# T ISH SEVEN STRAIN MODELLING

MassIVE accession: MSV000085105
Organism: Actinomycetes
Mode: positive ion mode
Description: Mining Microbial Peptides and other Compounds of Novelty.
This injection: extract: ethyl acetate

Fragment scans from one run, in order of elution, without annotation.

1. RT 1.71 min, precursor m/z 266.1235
[159.0128,25] [201.0598,89] [223.0806,104] [225.0960,233] [241.0911,212] [243.1066,999] [253.1022,68]

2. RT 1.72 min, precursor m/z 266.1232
[159.0133,24] [201.0600,98] [223.0807,105] [225.0963,237] [241.0914,223] [243.1068,999] [253.1027,66]

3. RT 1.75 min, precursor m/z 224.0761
[116.9661,376] [139.9823,376] [156.9978,165] [159.0133,609] [181.0340,263] [182.0294,999] [183.0499,259] [199.0446,519] [201.0603,487] [211.0554,84]

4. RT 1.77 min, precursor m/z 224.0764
[116.9661,398] [139.9823,421] [156.9977,141] [159.0132,556] [181.0340,221] [182.0292,999] [183.0497,236] [199.0445,519] [201.0603,484] [211.0558,80]

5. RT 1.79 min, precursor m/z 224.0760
[116.9663,361] [139.9825,413] [156.9979,158] [159.0135,564] [181.0342,259] [182.0296,999] [183.0499,237] [199.0448,530] [201.0605,534] [211.0562,93]

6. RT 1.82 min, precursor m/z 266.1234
[159.0133,31] [201.0605,100] [223.0812,104] [225.0967,233] [241.0919,213] [243.1073,999] [253.1030,63]

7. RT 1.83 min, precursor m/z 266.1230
[159.0134,22] [201.0604,97] [223.0813,94] [225.0967,233] [241.0919,209] [243.1074,999] [253.1030,61]

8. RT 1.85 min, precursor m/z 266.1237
[159.0128,24] [201.0596,93] [223.0802,110] [225.0958,218] [241.0909,210] [243.1063,999] [253.1021,66]

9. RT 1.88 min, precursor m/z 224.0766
[116.9660,455] [139.9821,410] [156.9975,131] [159.0131,631] [181.0338,264] [182.0290,999] [183.0493,254] [199.0443,573] [201.0600,596] [211.0558,95]

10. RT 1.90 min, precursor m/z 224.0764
[116.9658,344] [139.9819,368] [156.9973,135] [159.0128,522] [181.0336,238] [182.0287,999] [183.0489,199] [199.0439,463] [201.0596,457] [211.0550,68]

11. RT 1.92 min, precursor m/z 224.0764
[116.9661,419] [139.9822,352] [156.9976,163] [159.0131,561] [181.0339,254] [182.0292,999] [183.0494,223] [199.0443,523] [201.0602,492] [211.0554,75]

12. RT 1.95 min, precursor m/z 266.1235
[159.0135,25] [201.0606,89] [223.0815,102] [225.0971,221] [241.0922,204] [243.1077,999] [253.1035,67]

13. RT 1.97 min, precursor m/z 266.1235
[159.0139,22] [201.0609,87] [223.0817,98] [225.0973,235] [241.0925,212] [243.1079,999] [253.1035,67]

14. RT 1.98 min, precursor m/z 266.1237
[159.0132,25] [201.0600,91] [223.0808,106] [225.0965,225] [241.0916,218] [243.1070,999] [253.1026,73]

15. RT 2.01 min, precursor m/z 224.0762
[116.9661,373] [139.9820,373] [156.9975,169] [159.0131,600] [181.0338,235] [182.0290,999] [183.0494,242] [199.0443,520] [201.0602,476] [211.0552,71]

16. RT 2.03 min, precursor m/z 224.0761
[116.9659,389] [139.9819,355] [156.9971,151] [159.0129,546] [181.0335,194] [182.0288,999] [183.0491,252] [199.0440,460] [201.0598,472] [211.0554,58]

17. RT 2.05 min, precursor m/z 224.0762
[116.9660,357] [139.9820,349] [156.9973,155] [159.0130,589] [181.0339,234] [182.0290,999] [183.0493,207] [199.0443,503] [201.0600,470] [211.0561,65]

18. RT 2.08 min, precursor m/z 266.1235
[159.0127,24] [201.0596,94] [223.0802,105] [225.0959,234] [241.0910,210] [243.1064,999] [253.1021,60]

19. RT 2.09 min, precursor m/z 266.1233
[159.0130,22] [201.0599,89] [223.0806,107] [225.0962,230] [241.0913,212] [243.1068,999] [253.1024,67]

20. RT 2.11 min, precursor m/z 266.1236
[159.0127,29] [201.0597,87] [223.0803,112] [225.0959,238] [241.0910,213] [243.1064,999] [253.1021,65]

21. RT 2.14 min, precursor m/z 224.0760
[116.9661,386] [139.9820,366] [156.9973,175] [159.0129,594] [181.0338,275] [182.0289,999] [183.0493,211] [199.0443,476] [201.0599,530] [211.0558,71]

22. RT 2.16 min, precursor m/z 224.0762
[116.9660,344] [139.9821,399] [156.9973,123] [159.0130,549] [181.0338,216] [182.0290,999] [183.0495,249] [199.0444,447] [201.0601,502] [211.0555,64]

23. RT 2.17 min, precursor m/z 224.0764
[116.9660,420] [139.9821,349] [156.9978,155] [159.0131,516] [181.0341,231] [182.0291,999] [183.0494,209] [199.0444,500] [201.0599,490] [211.0553,79]

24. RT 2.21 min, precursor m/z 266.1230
[159.0131,29] [201.0601,89] [223.0811,96] [225.0965,237] [241.0916,215] [243.1071,999] [253.1027,64]

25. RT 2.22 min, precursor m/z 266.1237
[159.0133,24] [201.0604,97] [223.0810,105] [225.0966,240] [241.0918,210] [243.1073,999] [253.1031,71]

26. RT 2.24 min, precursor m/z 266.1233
[159.0132,26] [201.0603,92] [223.0810,106] [225.0966,230] [241.0917,215] [243.1071,999] [253.1027,63]

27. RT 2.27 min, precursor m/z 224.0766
[116.9662,378] [139.9824,364] [156.9975,154] [159.0133,540] [181.0340,234] [182.0293,999] [183.0495,239] [199.0447,500] [201.0603,534] [211.0556,90]

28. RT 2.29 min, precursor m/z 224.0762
[116.9659,380] [139.9819,392] [156.9974,162] [159.0128,585] [181.0335,227] [182.0288,999] [183.0491,239] [199.0440,491] [201.0597,501] [211.0552,71]

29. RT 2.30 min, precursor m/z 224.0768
[116.9660,409] [139.9822,357] [156.9974,162] [159.0131,643] [181.0338,249] [182.0291,999] [183.0494,225] [199.0444,502] [201.0600,550] [211.0555,71]

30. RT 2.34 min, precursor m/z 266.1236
[159.0130,24] [201.0601,92] [223.0808,107] [225.0964,236] [241.0916,211] [243.1070,999] [253.1027,71]

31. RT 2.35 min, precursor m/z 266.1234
[159.0132,29] [201.0602,97] [223.0809,101] [225.0965,245] [241.0917,217] [243.1071,999] [253.1028,69]

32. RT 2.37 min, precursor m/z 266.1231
[159.0135,23] [201.0605,96] [223.0812,109] [225.0968,238] [241.0919,226] [243.1074,999] [253.1031,67]

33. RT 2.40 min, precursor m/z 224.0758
[116.9662,378] [139.9823,383] [156.9977,137] [159.0133,539] [181.0340,233] [182.0293,999] [183.0496,204] [199.0446,522] [201.0603,483] [211.0556,71]

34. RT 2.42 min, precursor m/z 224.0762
[116.9660,359] [139.9821,414] [156.9975,123] [159.0131,533] [181.0338,211] [182.0291,999] [183.0497,209] [199.0445,405] [201.0600,474] [211.0554,88]

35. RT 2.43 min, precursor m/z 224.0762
[116.9660,375] [139.9820,387] [156.9973,160] [159.0129,595] [181.0335,251] [182.0289,999] [183.0493,234] [199.0442,469] [201.0598,453] [211.0559,90]

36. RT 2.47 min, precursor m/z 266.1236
[159.0130,21] [201.0600,92] [223.0807,111] [225.0962,229] [241.0914,221] [243.1068,999] [253.1026,64]

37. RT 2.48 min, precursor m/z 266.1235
[159.0129,26] [201.0599,97] [223.0807,105] [225.0962,230] [241.0913,215] [243.1067,999] [253.1023,78]

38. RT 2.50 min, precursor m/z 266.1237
[159.0131,27] [201.0602,95] [223.0809,102] [225.0964,226] [241.0917,210] [243.1071,999] [253.1028,67]

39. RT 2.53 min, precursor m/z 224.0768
[116.9660,380] [139.9822,349] [156.9975,129] [159.0130,500] [181.0340,187] [182.0290,999] [183.0494,225] [199.0444,439] [201.0600,450] [211.0554,73]

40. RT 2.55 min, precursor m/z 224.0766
[116.9662,385] [139.9823,370] [156.9975,159] [159.0133,528] [181.0341,203] [182.0293,999] [183.0496,240] [199.0447,408] [201.0602,486] [211.0563,54]

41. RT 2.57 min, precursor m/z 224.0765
[116.9662,423] [139.9824,406] [156.9976,165] [159.0134,613] [165.0550,93] [181.0342,245] [182.0294,999] [183.0496,258] [199.0448,540] [201.0602,507]

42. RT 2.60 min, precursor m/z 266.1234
[159.0140,25] [201.0611,97] [223.0819,96] [225.0975,235] [241.0928,201] [243.1082,999] [253.1037,65]

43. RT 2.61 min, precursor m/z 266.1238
[159.0131,24] [201.0600,93] [223.0807,110] [225.0963,240] [241.0914,211] [243.1068,999] [253.1024,60]

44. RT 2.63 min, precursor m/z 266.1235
[159.0132,28] [201.0600,91] [223.0807,101] [225.0964,236] [241.0914,205] [243.1069,999] [253.1025,65]

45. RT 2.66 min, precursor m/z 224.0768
[116.9662,358] [139.9824,400] [156.9976,148] [159.0133,537] [181.0340,244] [182.0293,999] [183.0498,247] [199.0446,523] [201.0603,558] [211.0557,74]

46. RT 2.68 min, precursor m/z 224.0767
[116.9660,394] [139.9822,450] [156.9974,157] [159.0131,646] [181.0339,263] [182.0291,999] [183.0493,223] [199.0445,531] [201.0601,530] [211.0560,65]

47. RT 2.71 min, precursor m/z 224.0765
[116.9663,363] [139.9825,383] [156.9979,152] [159.0134,574] [181.0343,250] [182.0295,999] [183.0497,243] [199.0448,497] [201.0605,485] [211.0560,82]

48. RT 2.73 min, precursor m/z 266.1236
[159.0133,26] [201.0602,90] [223.0809,111] [225.0965,226] [241.0916,211] [243.1071,999] [253.1028,61]

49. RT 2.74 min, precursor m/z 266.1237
[159.0134,21] [201.0603,94] [223.0811,105] [225.0967,236] [241.0919,225] [243.1073,999] [253.1030,69]

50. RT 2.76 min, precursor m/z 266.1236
[159.0130,26] [201.0597,88] [223.0804,106] [225.0960,230] [241.0912,216] [243.1066,999] [253.1022,69]

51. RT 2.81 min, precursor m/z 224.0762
[116.9662,362] [139.9824,369] [156.9977,156] [159.0133,599] [181.0340,220] [182.0294,999] [183.0496,218] [199.0447,433] [201.0603,476] [211.0553,75]

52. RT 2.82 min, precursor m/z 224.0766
[116.9662,378] [139.9823,423] [156.9979,133] [159.0133,628] [181.0340,228] [182.0293,999] [183.0496,232] [199.0447,522] [201.0603,509] [211.0558,96]

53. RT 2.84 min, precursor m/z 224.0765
[116.9661,374] [139.9822,448] [156.9976,150] [159.0132,567] [181.0339,248] [182.0292,999] [183.0496,276] [199.0445,490] [201.0601,495] [211.0556,75]

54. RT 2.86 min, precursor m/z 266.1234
[159.0127,21] [201.0595,89] [223.0800,105] [225.0956,240] [241.0907,221] [243.1061,999] [253.1017,76]

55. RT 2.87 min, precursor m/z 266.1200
[159.0137,23] [201.0609,93] [223.0817,100] [225.0973,234] [241.0925,206] [243.1079,999] [253.1037,66]

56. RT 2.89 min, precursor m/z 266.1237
[159.0135,26] [201.0607,104] [223.0815,104] [225.0971,235] [241.0923,214] [243.1077,999] [253.1033,66]

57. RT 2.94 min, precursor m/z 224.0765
[116.9662,378] [139.9823,438] [156.9976,185] [159.0133,603] [181.0341,242] [182.0293,999] [183.0496,249] [199.0447,484] [201.0603,509] [211.0558,68]

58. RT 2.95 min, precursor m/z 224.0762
[116.9665,388] [139.9827,359] [156.9984,119] [159.0137,551] [181.0346,218] [182.0297,999] [183.0500,212] [199.0452,497] [201.0607,430] [211.0565,61]

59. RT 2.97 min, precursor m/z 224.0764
[116.9666,355] [139.9828,397] [156.9982,161] [159.0138,561] [181.0348,226] [182.0299,999] [183.0502,246] [199.0453,457] [201.0609,522] [211.0560,65]

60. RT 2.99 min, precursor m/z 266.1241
[159.0133,25] [201.0604,99] [223.0812,106] [225.0968,240] [241.0919,219] [243.1074,999] [253.1030,73]

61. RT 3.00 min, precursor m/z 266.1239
[159.0135,22] [201.0606,94] [223.0813,103] [225.0970,228] [241.0921,208] [243.1076,999] [253.1032,72]

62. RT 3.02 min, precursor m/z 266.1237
[159.0133,23] [201.0603,97] [223.0811,100] [225.0966,231] [241.0919,223] [243.1073,999] [253.1030,66]

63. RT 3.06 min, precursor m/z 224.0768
[116.9660,364] [139.9822,384] [156.9976,148] [159.0131,548] [181.0341,226] [182.0292,999] [183.0497,220] [199.0445,443] [201.0602,495] [211.0558,75]

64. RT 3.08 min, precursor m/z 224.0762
[116.9662,385] [139.9824,419] [156.9977,156] [159.0134,585] [181.0339,216] [182.0294,999] [183.0495,276] [199.0447,498] [201.0603,478] [211.0554,79]

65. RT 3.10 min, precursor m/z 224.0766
[116.9660,408] [139.9822,408] [156.9976,134] [159.0130,603] [181.0340,237] [182.0291,999] [183.0494,237] [199.0444,536] [201.0600,506] [211.0554,74]

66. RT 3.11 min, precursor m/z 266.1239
[159.0140,21] [201.0610,90] [223.0819,96] [225.0975,227] [241.0926,200] [243.1081,999] [253.1035,66]

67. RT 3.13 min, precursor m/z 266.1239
[159.0136,25] [201.0605,94] [223.0813,115] [225.0969,242] [241.0921,214] [243.1076,999] [253.1032,74]

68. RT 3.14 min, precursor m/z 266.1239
[159.0133,24] [201.0602,96] [223.0809,101] [225.0965,239] [241.0917,206] [243.1071,999] [253.1028,72]

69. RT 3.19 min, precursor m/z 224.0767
[116.9665,382] [139.9827,368] [156.9980,154] [159.0137,585] [181.0345,217] [182.0297,999] [183.0502,220] [199.0450,510] [201.0608,495] [211.0565,86]

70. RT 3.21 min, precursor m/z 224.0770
[116.9666,354] [139.9827,367] [156.9982,138] [159.0137,510] [181.0348,221] [182.0298,999] [183.0503,248] [199.0452,486] [201.0608,537] [211.0565,82]

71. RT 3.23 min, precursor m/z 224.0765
[116.9664,356] [139.9826,367] [156.9978,136] [159.0137,560] [181.0345,193] [182.0297,999] [183.0499,249] [199.0450,479] [201.0607,485] [211.0566,68]

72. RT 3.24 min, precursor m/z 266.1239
[159.0134,28] [201.0605,87] [223.0813,102] [225.0969,228] [241.0921,218] [243.1075,999] [253.1032,70]

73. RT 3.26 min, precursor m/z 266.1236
[159.0136,22] [201.0604,91] [223.0812,100] [225.0968,226] [241.0920,201] [243.1074,999] [253.1030,65]

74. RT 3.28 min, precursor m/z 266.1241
[159.0134,23] [201.0605,93] [223.0812,99] [225.0968,227] [241.0920,219] [243.1074,999] [253.1030,68]

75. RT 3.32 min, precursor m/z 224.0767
[116.9665,362] [139.9827,459] [156.9982,126] [159.0137,596] [181.0347,221] [182.0298,999] [183.0501,270] [199.0451,472] [201.0608,500] [211.0568,88]

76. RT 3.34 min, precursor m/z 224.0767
[116.9664,364] [139.9827,368] [156.9979,148] [159.0137,569] [181.0344,230] [182.0297,999] [183.0501,235] [199.0450,506] [201.0608,494] [211.0566,90]

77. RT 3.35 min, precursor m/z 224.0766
[116.9662,434] [139.9823,344] [156.9975,160] [159.0133,573] [165.0548,85] [181.0341,238] [182.0293,999] [183.0496,248] [199.0445,479] [201.0602,489]

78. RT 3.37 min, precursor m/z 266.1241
[159.0132,23] [201.0606,92] [223.0814,100] [225.0970,232] [241.0921,218] [243.1076,999] [253.1032,67]

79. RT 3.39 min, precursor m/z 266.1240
[159.0131,23] [201.0601,94] [223.0808,101] [225.0964,228] [241.0916,220] [243.1070,999] [253.1027,62]

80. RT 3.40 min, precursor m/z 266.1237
[159.0138,23] [201.0608,91] [223.0816,102] [225.0973,229] [241.0924,205] [243.1078,999] [253.1034,69]

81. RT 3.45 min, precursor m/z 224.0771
[116.9661,373] [139.9821,356] [156.9975,122] [159.0131,563] [165.0547,62] [181.0338,186] [182.0291,999] [183.0495,221] [199.0443,443] [201.0601,470]

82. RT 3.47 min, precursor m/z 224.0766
[116.9663,406] [139.9823,408] [156.9977,164] [159.0133,573] [181.0340,233] [182.0293,999] [183.0496,239] [199.0447,522] [201.0603,513] [211.0554,75]

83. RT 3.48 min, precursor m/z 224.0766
[116.9664,431] [139.9827,389] [156.9980,150] [159.0137,601] [181.0344,235] [182.0297,999] [183.0501,227] [199.0452,541] [201.0607,549] [211.0561,79]

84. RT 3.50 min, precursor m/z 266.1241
[159.0138,28] [201.0609,95] [223.0816,101] [225.0972,237] [241.0925,219] [243.1079,999] [253.1036,67]

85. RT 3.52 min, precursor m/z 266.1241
[159.0133,24] [201.0603,98] [223.0810,99] [225.0967,233] [241.0918,217] [243.1073,999] [253.1029,65]

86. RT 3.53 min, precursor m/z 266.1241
[159.0135,25] [201.0607,100] [223.0815,97] [225.0970,243] [241.0922,217] [243.1077,999] [253.1034,68]

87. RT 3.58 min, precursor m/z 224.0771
[116.9667,403] [139.9828,425] [156.9983,163] [159.0139,624] [165.0562,97] [181.0347,235] [182.0301,999] [183.0504,248] [199.0454,552] [201.0610,533]

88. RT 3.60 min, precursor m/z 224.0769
[116.9662,354] [139.9823,350] [156.9978,136] [159.0133,541] [165.0549,105] [181.0341,209] [182.0293,999] [183.0498,243] [199.0448,469] [201.0602,459]

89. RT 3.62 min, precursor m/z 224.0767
[116.9666,430] [139.9827,457] [156.9980,167] [159.0137,653] [165.0552,175] [181.0347,240] [182.0299,999] [183.0504,266] [199.0453,503] [201.0609,512]

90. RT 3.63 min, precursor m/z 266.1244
[159.0131,26] [201.0603,89] [223.0809,103] [224.0762,21] [225.0966,234] [241.0917,209] [243.1072,999] [253.1027,71]

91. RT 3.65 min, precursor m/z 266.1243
[159.0136,24] [201.0605,98] [223.0812,102] [225.0968,235] [241.0920,214] [243.1074,999] [253.1031,71]

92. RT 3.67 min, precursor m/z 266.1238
[159.0133,26] [201.0602,93] [223.0810,108] [225.0966,241] [241.0918,215] [243.1073,999] [253.1029,70]

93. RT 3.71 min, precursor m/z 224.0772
[116.9663,448] [139.9826,409] [156.9979,120] [159.0135,598] [165.0551,164] [181.0343,250] [182.0296,999] [183.0499,210] [199.0450,522] [201.0607,558]

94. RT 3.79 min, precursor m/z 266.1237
[201.0606,86] [223.0814,102] [225.0970,237] [241.0922,201] [243.1076,999] [253.1034,67]

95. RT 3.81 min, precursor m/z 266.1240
[159.0135,29] [201.0605,102] [223.0812,108] [225.0968,227] [241.0920,226] [243.1074,999] [253.1031,58]

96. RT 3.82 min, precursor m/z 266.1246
[159.0134,29] [201.0603,96] [223.0811,106] [224.0762,21] [225.0966,246] [241.0918,217] [243.1072,999] [253.1030,69]

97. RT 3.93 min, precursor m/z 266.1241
[201.0601,90] [223.0807,100] [225.0964,229] [241.0916,209] [243.1070,999] [253.1028,59]

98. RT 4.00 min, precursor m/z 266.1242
[159.0137,21] [201.0607,89] [223.0814,97] [225.0971,228] [241.0922,195] [243.1076,999] [253.1035,64]

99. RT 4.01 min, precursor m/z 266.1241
[159.0131,23] [201.0603,98] [223.0809,106] [225.0965,234] [241.0917,228] [243.1072,999] [253.1028,66]

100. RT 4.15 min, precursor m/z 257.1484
[140.0685,179] [143.0187,24] [143.0486,90] [161.0590,34] [163.0258,999] [163.0545,473] [181.0363,68] [181.0655,62] [215.0763,50] [239.0528,26]

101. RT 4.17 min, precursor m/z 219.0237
[125.0364,999] [143.0471,56] [177.9968,119] [196.0074,202] [203.1438,277] [214.0183,22]

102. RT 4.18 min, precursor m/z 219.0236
[125.0366,999] [143.0473,53] [177.9970,125] [196.0077,208] [203.1440,461] [214.0188,23]

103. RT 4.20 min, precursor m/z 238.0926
[130.9826,111] [144.0679,162] [171.0143,33] [173.0298,242] [195.0506,150] [196.0458,55] [197.0663,231] [213.0614,305] [215.0770,999] [225.0728,74]

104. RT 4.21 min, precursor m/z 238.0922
[130.9821,104] [144.0674,99] [171.0137,28] [173.0293,269] [195.0500,162] [196.0448,49] [197.0657,241] [213.0607,273] [215.0763,999] [225.0717,74]

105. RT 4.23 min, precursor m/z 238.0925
[130.9822,110] [144.0674,62] [171.0136,34] [173.0292,230] [195.0502,150] [196.0455,50] [197.0657,245] [213.0608,278] [215.0764,999] [225.0723,63]

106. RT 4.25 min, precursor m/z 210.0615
[115.9598,38] [126.9873,207] [144.9980,999] [164.0579,27] [167.0191,283] [168.0140,152] [169.0346,341] [185.0295,317] [187.0452,758] [197.0415,78]

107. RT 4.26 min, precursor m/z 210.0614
[115.9598,67] [126.9875,213] [144.9981,999] [167.0189,319] [168.0142,164] [169.0345,318] [185.0295,361] [187.0452,817] [196.0090,24] [197.0412,77]

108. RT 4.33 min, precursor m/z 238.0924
[130.9820,103] [144.0673,44] [171.0134,38] [173.0292,274] [195.0500,137] [196.0454,47] [197.0656,255] [213.0605,269] [215.0761,999] [225.0718,74]

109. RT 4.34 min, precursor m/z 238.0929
[130.9824,95] [144.0677,38] [171.0143,28] [173.0297,266] [195.0506,140] [196.0453,43] [197.0661,235] [213.0612,267] [215.0768,999] [225.0720,62]

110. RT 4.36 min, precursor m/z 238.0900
[130.9826,110] [144.0678,36] [171.0143,34] [173.0299,250] [195.0508,166] [196.0463,40] [197.0665,231] [213.0616,258] [215.0771,999] [225.0725,61]

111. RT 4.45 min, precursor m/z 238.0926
[130.9818,108] [171.0136,28] [173.0289,247] [195.0497,144] [196.0452,40] [197.0652,230] [213.0604,270] [215.0759,999] [225.0713,72]

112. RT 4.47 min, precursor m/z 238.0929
[130.9825,96] [171.0138,29] [173.0297,257] [195.0506,164] [196.0457,51] [197.0662,240] [213.0612,289] [215.0768,999] [225.0729,84]

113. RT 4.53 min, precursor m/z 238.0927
[130.9820,111] [171.0134,33] [173.0291,279] [195.0498,165] [196.0453,49] [197.0654,254] [213.0604,280] [215.0761,999] [225.0714,72]

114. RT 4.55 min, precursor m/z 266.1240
[159.0133,24] [201.0605,90] [223.0810,107] [224.0753,22] [225.0967,231] [241.0918,192] [243.1073,999] [253.1029,63]

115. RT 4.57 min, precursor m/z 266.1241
[159.0128,28] [201.0602,85] [223.0809,85] [225.0965,244] [241.0916,198] [243.1071,999] [253.1027,46]

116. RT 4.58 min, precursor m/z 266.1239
[159.0135,26] [201.0605,100] [223.0813,82] [225.0968,239] [241.0920,225] [243.1075,999] [253.1034,53]

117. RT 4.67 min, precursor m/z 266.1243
[159.0132,27] [201.0604,95] [223.0811,110] [225.0966,241] [241.0917,217] [243.1073,999] [253.1030,60]

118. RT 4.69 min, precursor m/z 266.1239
[159.0138,26] [201.0607,102] [223.0815,94] [225.0971,241] [241.0923,216] [243.1077,999] [253.1035,63]
